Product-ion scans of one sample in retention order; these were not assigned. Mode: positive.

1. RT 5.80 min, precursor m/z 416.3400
60.0812:7 85.0286:100 119.0856:56 120.0886:15 416.3392:54

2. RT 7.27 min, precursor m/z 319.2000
52.0355:34 53.0579:34 56.9654:100 81.0703:75 93.0700:56 95.0860:57 107.0861:69 121.1013:60 145.8402:42 149.1334:61

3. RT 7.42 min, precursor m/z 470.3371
116.8713:3 213.0892:3 321.2766:48 421.2834:3 470.3368:100

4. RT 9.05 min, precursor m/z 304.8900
90.9768:100 110.1269:4

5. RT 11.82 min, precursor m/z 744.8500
64.9779:44 90.9767:3 158.9653:4 200.9526:100 226.9519:4 336.9276:30 404.9161:5

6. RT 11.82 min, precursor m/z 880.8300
64.9748:4 64.9778:33 90.9770:24 113.0238:4 158.9645:8 200.9525:100 226.9527:21 242.9800:5 336.9283:27 392.8198:6 404.9163:9

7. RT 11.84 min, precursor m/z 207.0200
115.9643:100 116.9724:7 133.9749:45 156.9909:4 165.9913:6 184.0018:13

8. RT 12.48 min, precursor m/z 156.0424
53.9396:21 72.9375:66 74.0967:17 90.9479:43 108.9585:13 113.9639:92 126.9558:15 130.0629:11 131.9745:66 132.9591:26 133.9504:10 144.9664:17 149.9849:9 156.0424:100

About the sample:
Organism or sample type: Mus musculus
Instrument: Q Exactive
Preparation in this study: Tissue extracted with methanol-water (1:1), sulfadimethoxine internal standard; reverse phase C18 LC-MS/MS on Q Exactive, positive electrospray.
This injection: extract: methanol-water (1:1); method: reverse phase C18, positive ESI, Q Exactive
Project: ABX 3D Mouse Plates 1-16
